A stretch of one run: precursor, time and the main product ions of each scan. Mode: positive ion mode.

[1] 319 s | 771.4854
No.         mz          Abundance %
-----------------------------------
1           86.097      7
2           111.042     3
3           125.001     2
4           127.038     4
5           155.070     6
6           171.065     4
7           184.073     78
8           185.080     5
9           199.097     6
10          200.103     1
11          243.124     5
12          257.138     2
13          259.118     2
14          271.155     2
15          287.149     3
16          331.177     2
17          685.384     4
18          771.486     100

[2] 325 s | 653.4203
No.         mz          Abundance %
-----------------------------------
1           86.096      3
2           89.060      1
3           111.042     3
4           125.001     1
5           127.037     2
6           155.070     2
7           171.063     2
8           184.073     31
9           185.077     7
10          186.081     3
11          199.094     3
12          215.092     1
13          271.151     2
14          287.146     2
15          375.204     1
16          553.298     3
17          554.310     1
18          653.423     100

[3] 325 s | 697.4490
No.         mz          Abundance %
-----------------------------------
1           86.096      3
2           111.042     3
3           127.038     2
4           155.068     3
5           171.062     3
6           184.073     16
7           185.078     3
8           199.095     4
9           243.120     4
10          271.156     2
11          287.150     2
12          331.178     2
13          399.186     2
14          419.233     2
15          515.382     2
16          597.326     4
17          598.338     1
18          697.449     100

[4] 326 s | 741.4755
No.         mz          Abundance %
-----------------------------------
1           60.081      2
2           86.096      10
3           125.000     4
4           146.982     1
5           184.073     100
6           185.077     3
7           741.475     12

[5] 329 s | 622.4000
No.         mz          Abundance %
-----------------------------------
1           60.081      2
2           86.096      10
3           104.107     1
4           125.000     4
5           184.073     100
6           185.077     6
7           622.402     2

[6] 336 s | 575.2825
No.         mz          Abundance %
-----------------------------------
1           142.938     4
2           195.063     1
3           239.090     1
4           265.104     1
5           455.334     12
6           456.338     4
7           471.336     1
8           495.325     2
9           496.338     1
10          575.283     100

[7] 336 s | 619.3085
No.         mz          Abundance %
-----------------------------------
1           89.060      1
2           142.938     3
3           184.073     3
4           195.063     1
5           239.086     3
6           265.106     1
7           499.360     14
8           500.364     5
9           539.363     1
10          619.309     100

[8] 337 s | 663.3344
No.         mz          Abundance %
-----------------------------------
1           57.070      1
2           73.028      1
3           86.096      4
4           89.060      2
5           125.000     2
6           133.086     1
7           142.939     3
8           184.073     52
9           185.077     1
10          239.086     2
11          265.102     1
12          283.113     1
13          499.361     1
14          543.387     14
15          544.390     5
16          663.335     100

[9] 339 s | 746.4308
No.         mz          Abundance %
-----------------------------------
1           60.081      2
2           86.096      11
3           104.107     1
4           125.000     4
5           184.073     100
6           185.077     9
7           186.078     1
8           649.449     12
9           650.452     6

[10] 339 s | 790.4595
No.         mz          Abundance %
-----------------------------------
1           57.071      1
2           60.081      2
3           71.086      1
4           86.096      14
5           87.100      2
6           104.108     1
7           125.000     5
8           146.982     3
9           184.073     100
10          185.077     20
11          186.078     11
12          187.084     1
13          693.473     9
14          694.478     4

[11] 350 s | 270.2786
No.         mz          Abundance %
-----------------------------------
1           55.055      52
2           57.070      91
3           60.045      14
4           67.055      33
5           69.070      100
6           70.065      62
7           71.086      71
8           81.071      47
9           83.086      82
10          84.081      83
11          85.101      26
12          95.086      51
13          97.101      59
14          109.102     38
15          111.118     14
16          121.103     9
17          217.197     15
18          252.271     18

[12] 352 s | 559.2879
No.         mz          Abundance %
-----------------------------------
1           107.009     1
2           142.938     8
3           151.036     1
4           239.086     1
5           265.104     1
6           391.285     1
7           439.339     10
8           440.343     4
9           455.343     1
10          479.333     3
11          559.288     100

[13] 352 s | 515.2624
No.         mz          Abundance %
-----------------------------------
1           142.938     15
2           237.147     1
3           395.312     5
4           396.316     1
5           435.306     2
6           436.314     1
7           515.262     100

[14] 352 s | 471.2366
No.         mz          Abundance %
-----------------------------------
1           57.070      1
2           142.938     18
3           171.016     1
4           249.069     1
5           305.133     2
6           343.758     1
7           361.199     3
8           391.282     1
9           417.263     1
10          471.236     100

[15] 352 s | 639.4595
No.         mz          Abundance %
-----------------------------------
1           57.070      1
2           81.070      2
3           89.060      4
4           95.086      1
5           247.093     4
6           323.195     3
7           325.212     2
8           357.205     2
9           359.216     75
10          360.221     14
11          361.232     100
12          362.235     19
13          457.350     1
14          501.376     29
15          502.380     8
16          621.446     7
17          623.465     1
18          639.459     96

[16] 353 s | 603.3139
No.         mz          Abundance %
-----------------------------------
1           142.939     5
2           195.063     1
3           239.086     2
4           265.107     1
5           483.365     13
6           484.368     3
7           523.361     2
8           524.369     1
9           603.314     100

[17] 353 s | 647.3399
No.         mz          Abundance %
-----------------------------------
1           89.060      1
2           142.938     3
3           151.035     1
4           195.060     2
5           239.086     3
6           243.122     1
7           265.102     2
8           283.117     1
9           527.392     15
10          528.396     6
11          567.394     1
12          647.340     100

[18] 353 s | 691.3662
No.         mz          Abundance %
-----------------------------------
1           133.087     1
2           142.939     3
3           151.035     1
4           184.075     1
5           195.062     2
6           237.073     1
7           239.090     3
8           243.122     1
9           265.104     1
10          287.149     1
11          391.283     1
12          571.417     18
13          572.421     7
14          573.426     1
15          691.366     100

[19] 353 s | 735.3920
No.         mz          Abundance %
-----------------------------------
1           86.096      8
2           89.060      2
3           125.001     3
4           133.087     1
5           140.068     9
6           142.940     3
7           151.035     1
8           184.073     72
9           185.077     7
10          195.062     1
11          239.089     1
12          265.103     1
13          301.714     1
14          456.146     1
15          615.443     18
16          616.461     7
17          617.460     1
18          735.392     100

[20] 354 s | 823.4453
No.         mz          Abundance %
-----------------------------------
1           51.054      1
2           55.919      2
3           86.096      15
4           89.061      2
5           125.001     3
6           146.984     11
7           162.956     3
8           184.073     100
9           185.078     3
10          214.053     2
11          248.213     2
12          580.279     2
13          711.669     2
14          800.214     2
15          823.451     14

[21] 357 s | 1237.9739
No.         mz          Abundance %
-----------------------------------
1           146.983     1
2           325.210     4
3           339.250     5
4           359.216     4
5           361.232     100
6           362.235     18
7           363.241     2
8           619.491     7
9           620.496     3
10          641.472     35
11          642.474     14
12          643.491     2

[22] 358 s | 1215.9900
No.         mz          Abundance %
-----------------------------------
1           71.879      2
2           86.097      3
3           98.972      2
4           337.237     4
5           339.249     67
6           340.259     13
7           361.232     15
8           578.258     3
9           619.491     100
10          620.496     35
11          621.505     4
12          641.473     3

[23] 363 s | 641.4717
No.         mz          Abundance %
-----------------------------------
1           91.058      2
2           237.082     2
3           325.211     4
4           355.075     3
5           359.222     2
6           361.232     100
7           362.235     23
8           363.241     1
9           641.473     20

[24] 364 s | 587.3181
No.         mz          Abundance %
-----------------------------------
1           57.070      2
2           136.106     2
3           142.940     5
4           467.378     9
5           494.604     3
6           587.319     100

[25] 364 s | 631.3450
No.         mz          Abundance %
-----------------------------------
1           86.944      3
2           95.043      2
3           142.940     3
4           309.773     3
5           330.743     2
6           467.224     3
7           511.407     16
8           512.412     4
9           631.346     100

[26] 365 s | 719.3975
No.         mz          Abundance %
-----------------------------------
1           60.081      3
2           62.070      3
3           76.934      3
4           86.097      5
5           184.073     100
6           352.375     3
7           401.248     3
8           515.354     4
9           599.456     7
10          616.361     3
11          655.188     3
12          719.398     54

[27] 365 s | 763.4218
No.         mz          Abundance %
-----------------------------------
1           60.082      2
2           81.071      2
3           83.086      1
4           86.096      14
5           87.100      2
6           95.086      1
7           125.001     5
8           146.984     10
9           184.073     100
10          185.077     24
11          186.065     2
12          186.078     10
13          243.072     1
14          291.746     1
15          315.872     1
16          332.968     1
17          643.480     1
18          705.498     3

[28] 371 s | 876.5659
No.         mz          Abundance %
-----------------------------------
1           59.061      3
2           71.086      3
3           81.070      4
4           86.096      46
5           95.086      3
6           109.102     2
7           146.982     100
8           184.073     18
9           625.525     14
10          752.640     3
11          808.597     4
12          821.454     3

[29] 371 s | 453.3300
No.         mz          Abundance %
-----------------------------------
1           57.070      3
2           72.081      6
3           80.948      3
4           89.060      5
5           90.977      4
6           95.086      4
7           187.037     100
8           188.041     4
9           238.070     3
10          362.307     5
11          413.268     4
12          453.336     24

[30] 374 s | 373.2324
No.         mz          Abundance %
-----------------------------------
1           90.976      100
2           103.946     3
3           109.955     3
4           119.946     3
5           158.965     6
6           214.046     3
7           327.226     88
8           328.235     15
9           373.237     22

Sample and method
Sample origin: Homo sapiens
MS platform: Q Exactive
Preparation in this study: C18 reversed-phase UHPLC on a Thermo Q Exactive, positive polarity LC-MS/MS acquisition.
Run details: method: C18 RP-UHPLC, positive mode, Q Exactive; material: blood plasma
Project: ONR HumanStudy
